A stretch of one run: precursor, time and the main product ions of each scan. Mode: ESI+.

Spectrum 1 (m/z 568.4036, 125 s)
[568.408,112]
[532.388,120]
[532.335,999]
[532.280,49]
[510.355,839]
[492.343,49]
[473.262,874]
[327.288,106]
[184.073,107]

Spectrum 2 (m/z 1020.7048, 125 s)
[1020.707,999]
[608.384,48]
[608.321,538]
[573.455,40]
[548.300,76]
[533.342,40]
[532.335,678]
[511.361,65]
[510.355,111]
[492.272,44]

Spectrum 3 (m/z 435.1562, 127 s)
[435.160,348]
[433.153,999]
[379.096,75]
[377.091,195]
[335.174,50]
[321.029,109]
[244.997,74]
[223.052,87]
[215.144,51]
[147.116,57]

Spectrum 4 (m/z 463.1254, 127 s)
[435.350,222]
[435.158,999]
[433.153,308]
[379.096,122]
[377.088,105]
[355.073,118]
[323.039,109]
[299.064,348]
[223.073,81]
[223.064,128]

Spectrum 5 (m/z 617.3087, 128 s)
[617.310,77]
[589.326,999]
[558.164,54]
[129.103,50]

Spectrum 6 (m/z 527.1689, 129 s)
[527.172,558]
[510.405,81]
[510.187,330]
[508.375,999]
[491.221,94]
[471.108,99]
[379.095,81]
[328.202,103]
[327.200,94]
[184.072,93]

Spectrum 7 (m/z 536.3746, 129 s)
[536.371,999]
[527.431,136]
[527.171,167]
[519.403,77]
[518.356,84]
[510.185,93]
[457.170,95]
[435.160,201]
[434.157,97]
[184.073,238]

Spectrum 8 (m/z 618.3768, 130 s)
[618.376,999]
[553.256,464]
[531.275,34]
[88.113,243]

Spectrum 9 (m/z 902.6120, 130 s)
[902.611,132]
[760.577,999]
[547.333,148]
[372.347,806]
[283.262,54]

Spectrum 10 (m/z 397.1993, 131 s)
[397.201,246]
[394.352,547]
[377.325,950]
[352.323,102]
[332.219,164]
[314.209,204]
[296.203,66]
[195.122,999]
[133.087,70]
[119.086,234]

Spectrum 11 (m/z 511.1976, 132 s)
[511.197,999]
[455.134,344]
[443.333,470]
[184.073,31]

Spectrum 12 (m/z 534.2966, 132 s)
[530.359,504]
[524.368,44]
[489.216,65]
[471.283,355]
[433.154,999]
[377.090,173]
[341.305,42]
[321.029,55]

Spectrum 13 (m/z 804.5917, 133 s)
[804.600,999]
[787.558,47]
[591.359,91]
[576.328,875]
[531.273,639]
[411.180,59]
[397.201,80]
[263.127,150]
[119.084,50]

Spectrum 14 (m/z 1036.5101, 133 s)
[1036.510,335]
[804.602,362]
[576.334,81]
[548.299,540]
[547.267,53]
[531.274,999]
[397.201,55]
[119.085,47]

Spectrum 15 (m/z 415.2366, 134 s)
[399.307,999]
[373.225,55]
[331.215,194]
[313.205,195]

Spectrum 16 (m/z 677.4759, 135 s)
[677.479,999]
[672.523,515]
[672.414,52]
[617.177,144]
[613.346,25]
[489.355,24]
[459.278,125]

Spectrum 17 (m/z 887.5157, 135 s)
[887.528,49]
[716.550,999]
[677.480,96]
[503.304,206]
[399.306,557]

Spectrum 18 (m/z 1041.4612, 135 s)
[1041.459,267]
[887.560,103]
[887.518,118]
[716.552,647]
[553.255,509]
[547.354,55]
[546.354,54]
[510.352,74]
[503.304,61]
[399.307,999]

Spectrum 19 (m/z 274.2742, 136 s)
[274.277,999]
[257.222,84]
[211.170,114]
[183.104,35]

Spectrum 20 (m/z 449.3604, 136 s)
[449.360,185]
[355.282,999]
[331.214,158]
[313.206,119]

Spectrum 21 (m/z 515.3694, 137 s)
[515.371,999]
[473.201,73]
[449.360,483]
[355.280,779]
[331.213,146]
[313.201,104]
[291.194,122]
[273.183,223]
[265.176,270]
[247.167,154]

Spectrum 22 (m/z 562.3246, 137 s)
[562.324,752]
[546.351,999]
[503.253,123]
[487.277,527]
[341.304,278]
[146.981,86]

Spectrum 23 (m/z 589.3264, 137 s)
[589.327,999]
[562.402,13]
[562.326,195]
[546.351,89]
[531.273,12]
[503.253,42]
[487.276,62]
[341.307,19]
[59.062,158]

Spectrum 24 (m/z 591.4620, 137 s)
[591.456,999]
[589.428,870]
[589.326,770]
[574.452,41]
[562.326,70]
[339.252,77]
[59.062,48]

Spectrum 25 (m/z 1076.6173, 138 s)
[1076.616,69]
[628.498,999]
[617.476,64]
[546.353,193]
[415.254,299]

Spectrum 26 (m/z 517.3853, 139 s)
[517.385,999]
[461.184,127]
[415.201,23]
[405.121,39]
[355.284,25]
[321.240,49]
[303.227,25]
[301.213,41]
[239.162,88]
[237.144,157]

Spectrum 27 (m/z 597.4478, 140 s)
[597.446,999]
[595.490,147]
[595.431,219]
[584.473,112]
[579.495,147]
[577.479,236]
[561.482,112]
[560.476,61]
[559.473,133]
[279.232,51]

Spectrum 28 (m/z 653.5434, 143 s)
[653.545,324]
[650.437,999]
[524.369,222]
[184.073,131]
[59.062,95]

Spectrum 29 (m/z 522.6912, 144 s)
[504.344,232]
[482.403,180]
[482.320,412]
[465.379,104]
[465.215,191]
[341.304,999]
[331.143,264]
[235.149,197]
[184.073,842]
[104.107,149]

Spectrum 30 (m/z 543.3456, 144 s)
[543.344,999]
[522.352,127]
[513.806,47]
[507.362,37]
[506.359,290]
[506.292,51]
[477.228,62]
[341.305,76]
[184.073,43]
[104.107,182]

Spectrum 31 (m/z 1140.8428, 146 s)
[1140.837,657]
[1069.715,361]
[546.352,999]
[487.278,58]

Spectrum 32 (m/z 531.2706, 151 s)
[531.273,303]
[501.374,999]
[472.307,139]
[133.064,44]
[119.085,179]

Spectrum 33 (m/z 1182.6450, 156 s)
[1182.655,281]
[637.302,378]
[581.241,999]
[546.353,419]
[525.179,501]
[469.116,124]
[393.085,174]
[337.024,154]

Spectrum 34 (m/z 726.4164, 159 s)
[726.414,999]
[695.356,977]
[638.306,55]
[637.307,91]
[581.240,44]
[88.113,136]

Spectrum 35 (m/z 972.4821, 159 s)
[972.482,247]
[655.335,90]
[654.330,385]
[638.310,305]
[637.303,999]
[581.242,164]

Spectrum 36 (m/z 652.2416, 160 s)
[637.307,90]
[635.458,402]
[635.412,116]
[635.289,490]
[579.232,49]
[531.274,999]
[457.348,161]
[397.204,95]
[263.125,65]

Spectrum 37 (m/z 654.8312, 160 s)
[638.307,999]
[637.303,923]
[582.246,360]
[581.242,755]
[526.185,106]
[525.181,225]
[469.119,49]
[393.088,82]
[337.025,81]

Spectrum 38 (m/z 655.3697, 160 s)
[639.958,55]
[638.307,999]
[637.306,139]
[582.246,503]
[581.243,197]
[526.185,142]
[525.182,82]
[393.087,41]
[337.025,40]

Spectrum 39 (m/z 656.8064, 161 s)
[640.315,462]
[639.312,999]
[638.309,319]
[637.305,414]
[584.249,132]
[583.248,404]
[582.247,659]
[581.243,251]
[526.183,263]
[525.180,134]

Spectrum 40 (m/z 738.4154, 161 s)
[738.422,999]
[724.407,646]
[637.305,189]
[581.240,55]
[102.129,256]

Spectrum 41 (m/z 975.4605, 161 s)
[975.460,280]
[738.422,120]
[660.289,313]
[659.286,675]
[655.333,110]
[654.329,181]
[639.311,79]
[638.307,505]
[637.305,999]
[581.238,139]

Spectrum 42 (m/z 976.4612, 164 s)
[976.464,400]
[661.293,394]
[660.289,791]
[659.286,779]
[655.334,171]
[654.330,162]
[639.310,515]
[638.308,999]
[637.304,826]
[581.242,152]

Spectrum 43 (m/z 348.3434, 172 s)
[331.287,420]
[331.256,817]
[331.202,280]
[313.271,999]
[313.215,204]
[265.123,250]
[207.113,388]
[201.125,218]
[171.136,201]
[133.063,177]

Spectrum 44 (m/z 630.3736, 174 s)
[630.376,258]
[619.488,999]
[531.273,154]
[339.250,125]
[119.086,41]

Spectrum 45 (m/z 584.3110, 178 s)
[584.312,964]
[539.254,999]
[483.192,131]
[466.395,58]
[466.326,390]
[448.318,75]
[312.326,58]
[294.316,163]
[231.078,75]
[159.080,332]

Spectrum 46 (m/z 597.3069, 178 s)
[597.307,999]
[584.312,371]
[579.496,85]
[562.490,178]
[544.478,47]
[539.255,379]
[483.190,63]
[455.133,101]
[159.080,56]
[59.062,134]

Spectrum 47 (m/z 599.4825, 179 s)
[597.447,999]
[597.308,582]
[584.310,82]
[582.463,83]
[581.452,56]
[562.492,110]
[546.500,58]
[539.255,102]
[531.269,82]
[455.135,130]

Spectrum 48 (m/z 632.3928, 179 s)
[632.385,566]
[599.464,999]
[599.311,84]
[597.445,45]
[102.128,134]

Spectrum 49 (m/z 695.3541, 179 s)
[695.358,999]
[653.463,37]
[635.456,266]
[632.386,526]
[599.461,205]
[580.539,64]
[531.279,30]
[435.166,56]
[373.227,54]
[59.063,91]

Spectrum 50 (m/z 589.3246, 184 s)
[589.323,999]
[576.330,251]
[531.272,941]
[411.178,52]
[397.199,81]
[263.125,93]
[119.086,53]
[59.063,522]

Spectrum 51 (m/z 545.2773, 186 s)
[545.277,373]
[473.429,61]
[473.360,159]
[435.168,999]
[379.103,84]
[229.001,324]
[183.041,144]

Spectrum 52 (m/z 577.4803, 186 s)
[577.478,195]
[559.471,99]
[545.412,73]
[532.274,999]
[531.271,81]
[435.169,108]
[398.201,89]
[263.126,70]
[120.089,96]
[119.085,276]

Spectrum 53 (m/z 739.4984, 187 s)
[739.496,999]
[654.330,93]
[637.302,617]
[581.237,306]
[525.178,74]
[521.336,29]
[219.174,29]

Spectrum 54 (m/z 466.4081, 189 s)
[466.406,461]
[449.384,468]
[424.243,58]
[406.232,95]
[367.281,999]
[342.238,54]
[239.148,43]
[133.085,41]

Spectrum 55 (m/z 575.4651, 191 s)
[575.463,999]
[443.324,121]
[443.267,416]
[401.256,109]
[383.253,171]
[369.287,221]
[359.246,650]
[345.232,314]
[341.235,870]
[327.221,361]

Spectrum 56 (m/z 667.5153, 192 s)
[667.515,999]
[617.471,323]
[617.172,98]
[607.494,238]
[597.396,69]
[359.245,78]
[345.230,100]
[341.235,157]
[327.220,131]
[219.173,54]

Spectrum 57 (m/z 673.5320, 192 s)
[673.532,553]
[667.515,610]
[617.471,61]
[607.492,116]
[367.280,178]
[359.248,63]
[345.230,128]
[341.235,108]
[329.241,999]
[327.219,112]

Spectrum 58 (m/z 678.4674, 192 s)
[678.465,550]
[673.530,450]
[667.517,227]
[607.498,40]
[389.259,49]
[367.281,160]
[329.241,999]
[184.071,155]

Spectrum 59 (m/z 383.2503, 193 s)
[383.255,745]
[359.247,611]
[341.234,999]
[323.226,201]
[302.304,66]

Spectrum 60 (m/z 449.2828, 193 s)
[449.281,99]
[413.322,112]
[413.266,999]
[400.377,228]
[389.263,78]
[367.282,378]
[315.215,67]
[311.293,157]
[301.142,99]
[59.064,83]

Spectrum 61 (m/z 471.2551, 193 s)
[471.254,999]
[449.361,90]
[449.288,174]
[413.268,440]
[407.263,41]
[400.378,121]
[367.279,300]
[361.276,53]
[315.226,36]
[311.293,61]

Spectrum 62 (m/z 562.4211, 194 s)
[562.422,999]
[546.466,57]
[546.419,73]
[546.351,408]
[511.403,40]
[487.279,245]
[471.256,160]
[409.406,44]
[184.074,43]
[104.107,66]

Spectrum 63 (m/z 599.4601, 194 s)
[599.462,999]
[582.379,43]
[562.422,190]
[546.494,27]
[546.423,20]
[546.351,32]
[221.180,139]
[220.177,356]
[219.174,291]

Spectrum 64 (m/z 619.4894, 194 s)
[619.490,999]
[602.472,31]
[602.355,621]
[599.464,46]
[339.250,86]
[219.175,28]

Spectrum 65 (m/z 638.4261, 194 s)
[638.427,153]
[619.488,999]
[619.334,219]
[602.356,204]
[339.252,137]
[59.063,59]

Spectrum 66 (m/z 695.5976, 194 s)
[695.600,314]
[638.427,111]
[635.458,47]
[619.489,281]
[619.333,71]
[602.358,60]
[351.308,999]

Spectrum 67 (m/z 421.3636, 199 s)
[421.365,874]
[408.309,625]
[391.282,465]
[367.282,298]
[362.303,273]
[294.166,211]
[266.171,336]
[250.178,999]
[236.162,376]
[149.023,740]

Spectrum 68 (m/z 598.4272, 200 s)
[581.379,101]
[545.489,55]
[431.382,46]
[220.177,697]
[219.174,999]

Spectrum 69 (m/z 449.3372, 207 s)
[449.336,582]
[436.342,823]
[413.265,644]
[391.285,594]
[279.159,193]
[167.035,105]
[149.023,470]
[59.062,999]

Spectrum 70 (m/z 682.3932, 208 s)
[677.299,77]
[659.292,999]
[654.333,47]
[637.336,628]
[637.304,500]
[581.275,108]

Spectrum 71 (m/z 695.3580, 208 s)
[695.362,999]
[682.454,29]
[682.362,610]
[659.328,36]
[659.289,82]
[637.336,244]
[581.280,63]
[59.063,104]

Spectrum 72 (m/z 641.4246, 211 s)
[624.392,78]
[586.498,93]
[586.420,456]
[582.386,110]
[578.408,51]
[569.425,61]
[569.383,448]
[458.400,85]
[448.387,81]
[219.174,999]

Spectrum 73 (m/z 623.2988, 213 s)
[623.298,593]
[582.397,190]
[582.269,193]
[565.247,999]
[560.474,171]
[509.182,471]
[453.126,93]
[405.378,64]
[223.050,113]
[59.063,77]

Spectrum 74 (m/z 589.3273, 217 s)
[589.325,999]
[587.455,22]
[572.386,13]
[332.293,152]
[332.175,20]
[59.063,225]

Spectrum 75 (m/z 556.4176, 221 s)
[539.413,70]
[539.280,58]
[371.223,385]
[177.091,999]
[133.086,65]
[133.065,102]

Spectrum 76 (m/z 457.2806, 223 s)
[457.282,301]
[436.342,999]
[423.346,143]
[419.373,149]
[413.263,286]
[391.283,715]
[359.247,204]
[341.235,165]
[279.162,205]
[149.024,680]

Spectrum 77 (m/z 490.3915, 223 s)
[490.390,999]
[457.367,180]
[457.350,172]
[457.287,491]
[436.339,626]
[401.226,191]
[391.282,665]
[359.245,300]
[341.239,330]
[100.113,836]

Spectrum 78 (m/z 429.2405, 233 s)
[429.239,999]
[412.367,68]
[381.383,656]
[381.339,65]
[381.295,128]
[358.308,250]
[336.326,61]
[319.300,51]
[208.962,40]
[165.089,80]

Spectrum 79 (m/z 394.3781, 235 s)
[394.379,279]
[377.326,104]
[319.297,117]
[311.171,69]
[310.312,78]
[195.123,79]
[151.028,136]
[150.026,134]
[149.024,98]
[59.062,999]

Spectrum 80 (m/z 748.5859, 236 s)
[748.579,184]
[478.390,237]
[478.357,48]
[413.265,999]
[358.307,110]

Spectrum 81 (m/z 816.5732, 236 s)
[816.569,999]
[813.958,7]
[798.559,143]
[748.568,12]
[716.483,11]
[676.448,7]
[413.265,71]
[358.307,7]
[185.076,7]
[184.073,143]

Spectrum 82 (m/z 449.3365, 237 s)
[449.336,581]
[360.323,107]
[59.062,999]

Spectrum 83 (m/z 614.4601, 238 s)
[614.461,999]
[597.508,43]
[597.468,38]
[579.096,27]
[507.055,25]
[449.378,23]
[449.337,186]
[415.229,65]
[177.091,398]
[133.064,38]

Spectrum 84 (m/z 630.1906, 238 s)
[630.193,999]
[614.463,561]
[447.122,289]
[373.099,998]
[372.102,325]
[371.100,570]
[357.068,673]
[356.070,257]
[355.070,429]
[223.063,293]

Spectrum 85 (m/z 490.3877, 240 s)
[490.388,999]
[391.287,163]
[371.246,45]
[261.124,101]
[215.024,41]
[178.047,37]
[152.114,34]
[149.021,92]
[100.113,669]
[58.069,32]

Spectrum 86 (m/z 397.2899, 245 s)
[397.293,654]
[380.363,91]
[340.215,999]
[303.179,185]
[285.167,146]
[191.052,145]
[173.042,265]

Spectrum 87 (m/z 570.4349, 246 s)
[570.436,999]
[553.478,82]
[535.475,81]
[517.456,87]
[489.468,72]
[430.389,508]
[371.208,139]
[297.279,115]
[177.090,693]
[133.064,67]

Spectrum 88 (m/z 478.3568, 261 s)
[430.388,514]
[326.339,91]
[297.277,57]
[174.148,53]
[88.113,999]
[88.076,47]

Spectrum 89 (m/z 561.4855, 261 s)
[561.487,999]
[543.480,48]
[478.391,368]
[478.344,52]
[442.323,31]
[430.391,295]
[373.078,24]
[355.070,56]
[326.338,43]
[297.276,50]

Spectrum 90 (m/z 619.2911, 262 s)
[619.294,805]
[606.450,999]
[589.282,97]
[561.477,129]
[184.074,110]

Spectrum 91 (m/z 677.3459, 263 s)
[677.347,197]
[669.491,999]
[669.434,91]
[647.509,166]
[617.179,313]
[610.418,396]
[486.428,289]
[59.062,42]

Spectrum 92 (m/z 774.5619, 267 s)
[774.562,697]
[772.544,183]
[756.553,999]
[184.073,276]

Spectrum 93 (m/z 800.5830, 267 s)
[800.574,620]
[782.567,468]
[774.559,467]
[756.552,999]
[184.073,339]

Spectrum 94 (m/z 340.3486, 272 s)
[340.348,999]
[338.341,564]
[323.321,102]
[321.316,186]
[305.310,64]
[303.304,143]
[296.330,38]
[177.164,31]
[149.131,45]
[135.117,46]

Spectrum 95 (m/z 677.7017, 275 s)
[340.349,503]
[339.346,999]
[338.342,504]
[323.322,46]
[322.318,100]
[321.315,57]
[304.308,48]

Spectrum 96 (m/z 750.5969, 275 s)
[750.602,168]
[677.683,80]
[413.266,999]
[340.348,78]
[339.344,150]
[338.341,76]

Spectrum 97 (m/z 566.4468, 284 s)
[566.453,999]
[510.189,365]
[509.185,78]
[454.127,87]
[336.179,33]
[280.116,37]
[279.114,31]
[224.054,37]
[223.051,57]
[104.107,37]

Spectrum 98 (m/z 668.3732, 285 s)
[668.373,999]
[645.328,165]
[627.316,32]
[623.314,732]
[622.311,112]
[567.254,46]
[566.452,186]
[566.251,121]
[511.189,57]
[510.187,109]

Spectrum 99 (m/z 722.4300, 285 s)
[722.427,999]
[668.372,40]
[623.315,48]
[621.310,725]
[565.248,37]
[509.183,52]
[102.129,205]

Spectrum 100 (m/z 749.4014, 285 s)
[749.405,186]
[722.427,690]
[621.308,999]
[565.247,67]
[509.184,113]
[433.153,41]
[129.102,195]
[87.056,40]

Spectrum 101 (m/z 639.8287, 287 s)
[623.317,843]
[622.312,999]
[567.254,141]
[566.251,291]
[511.191,152]
[510.189,420]
[509.185,124]
[454.126,100]
[336.181,62]
[223.052,67]

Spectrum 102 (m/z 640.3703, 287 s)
[623.315,999]
[622.314,90]
[567.254,253]
[566.251,70]
[511.192,254]
[510.189,163]
[455.129,55]
[454.126,50]

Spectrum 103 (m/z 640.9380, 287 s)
[624.319,999]
[623.317,749]
[568.257,111]
[567.254,178]
[512.194,105]
[511.191,296]
[510.188,136]
[455.128,88]
[454.126,59]
[223.052,42]

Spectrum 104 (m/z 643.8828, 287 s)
[641.345,85]
[624.318,999]
[623.313,579]
[568.257,203]
[567.253,165]
[512.194,317]
[511.190,430]
[510.190,153]
[455.128,103]
[454.126,75]

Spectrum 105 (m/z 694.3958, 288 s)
[694.398,999]
[661.526,905]
[661.269,90]
[621.310,61]
[579.533,173]
[184.073,401]
[74.098,114]

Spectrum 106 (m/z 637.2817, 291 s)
[621.311,999]
[565.247,124]
[509.185,115]

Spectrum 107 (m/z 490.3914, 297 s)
[490.390,999]
[473.318,115]
[417.252,64]
[391.283,62]
[371.242,183]
[361.190,30]
[311.296,38]
[165.091,46]
[100.112,576]
[83.087,37]

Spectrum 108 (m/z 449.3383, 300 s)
[449.336,440]
[445.368,274]
[436.332,97]
[428.367,74]
[419.319,78]
[417.373,92]
[413.263,212]
[391.282,205]
[289.291,57]
[59.062,999]

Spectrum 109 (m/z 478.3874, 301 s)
[478.389,374]
[458.420,999]
[325.309,269]
[174.149,64]
[88.113,921]
[88.079,42]

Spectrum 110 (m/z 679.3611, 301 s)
[679.363,999]
[677.185,14]
[670.556,10]
[670.470,223]
[666.370,163]
[625.410,27]
[621.308,136]
[565.249,14]
[385.293,11]
[59.062,178]

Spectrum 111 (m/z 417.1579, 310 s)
[417.161,636]
[413.266,999]
[400.353,44]
[301.138,105]
[228.999,61]
[147.118,66]

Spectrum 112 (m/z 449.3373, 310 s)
[449.338,437]
[436.372,113]
[436.341,413]
[417.161,94]
[413.263,132]
[391.283,297]
[149.025,215]
[59.063,999]

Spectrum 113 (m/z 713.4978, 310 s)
[713.497,999]
[654.426,176]
[530.435,15]
[475.262,10]
[184.072,56]
[162.956,23]

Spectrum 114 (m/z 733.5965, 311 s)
[733.594,178]
[728.519,415]
[713.500,43]
[675.544,999]
[184.073,457]

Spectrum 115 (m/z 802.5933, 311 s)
[802.594,618]
[784.584,999]
[773.510,60]
[766.572,47]
[184.073,229]

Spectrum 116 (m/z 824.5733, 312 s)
[824.578,999]
[816.575,245]
[806.568,177]
[802.589,81]
[802.532,12]
[784.587,176]
[773.513,10]
[765.509,109]
[641.512,69]
[184.072,112]

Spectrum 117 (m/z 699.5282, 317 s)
[699.528,526]
[697.530,44]
[675.542,999]
[640.456,128]
[516.465,62]
[184.073,662]

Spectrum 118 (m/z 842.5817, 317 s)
[842.586,999]
[824.578,63]
[800.571,390]
[184.073,131]

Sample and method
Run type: pooled QC
Project: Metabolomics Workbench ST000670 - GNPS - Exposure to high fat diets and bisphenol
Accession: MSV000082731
